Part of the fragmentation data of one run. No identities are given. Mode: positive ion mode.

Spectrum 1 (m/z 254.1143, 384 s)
strong (>30%): 198.0879 237.0989
medium (5-30%): 223.0833 98.9846 212.1037
weak (<5%): 104.1077 195.1140 193.0737 240.0966 209.1365 154.0609 91.0573

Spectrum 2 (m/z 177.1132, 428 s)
strong (>30%): 100.9587 149.0237
medium (5-30%): 144.9484 162.9593 86.9428 131.0863 98.9843 159.0812 102.9376
weak (<5%): 135.0813 114.9379 159.0451 108.0254 117.0542

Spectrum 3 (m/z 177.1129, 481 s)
strong (>30%): 100.9587 149.0237
medium (5-30%): 86.9430 162.9591 144.9488 98.9843 159.0815 148.9438 102.9380 136.0511 131.0604
weak (<5%): 130.9327 149.0605 131.0856

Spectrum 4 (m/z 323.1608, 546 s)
strong (>30%): 96.0684 83.0605 150.0625 91.0542 86.0964 53.0185

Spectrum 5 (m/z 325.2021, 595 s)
strong (>30%): 86.0964 91.0546 96.0684 325.2015 83.0604 90.9772 233.1646 84.0811 93.9751 123.0910
medium (5-30%): 55.0186

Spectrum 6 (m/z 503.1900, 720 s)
strong (>30%): 96.0686 83.0606 149.0601 290.1711

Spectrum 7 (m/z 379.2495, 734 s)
strong (>30%): 149.0600 83.0606 121.0288 139.0865 80.9480 121.0658 140.1075 58.0655 153.1193 82.9455 84.0810 62.9820 215.9515 208.0266

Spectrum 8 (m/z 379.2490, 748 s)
strong (>30%): 83.0604 149.0603 80.9481 121.0651 62.9820 229.0457 96.0688 90.9766 121.0553 82.9449
medium (5-30%): 286.3149 271.2120 128.9547 185.1026

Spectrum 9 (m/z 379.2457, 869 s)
strong (>30%): 80.9480 83.0604 149.0602 81.0701 98.0603 121.0651 229.0458 95.0858 133.0652 62.9821 96.0687 379.2432 102.0919 161.1336

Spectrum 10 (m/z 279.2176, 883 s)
strong (>30%): 149.0238 219.0576
medium (5-30%): 57.0703
weak (<5%): 201.0468

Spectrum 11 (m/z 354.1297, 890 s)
strong (>30%): 274.1357 129.0526 276.1519 80.9480
medium (5-30%): 246.1050 62.0603 96.0899

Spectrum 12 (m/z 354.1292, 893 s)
strong (>30%): 274.1362 276.1510
medium (5-30%): 80.9480 103.0758 260.1205 246.1045 232.0890 297.1057 275.1439 88.0759 62.0602 58.0655 124.1431 63.9190

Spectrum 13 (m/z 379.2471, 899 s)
strong (>30%): 379.2459 149.0602 98.0605 80.9483 133.0654 107.0494 62.9821 83.0606 95.0859 89.0599 134.0687 229.0459 96.0686 121.0652

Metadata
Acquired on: Q Exactive
Preparation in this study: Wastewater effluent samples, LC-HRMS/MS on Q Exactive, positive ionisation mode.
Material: wastewater effluent
Method: positive mode LC-MS/MS Q Exactive
Study: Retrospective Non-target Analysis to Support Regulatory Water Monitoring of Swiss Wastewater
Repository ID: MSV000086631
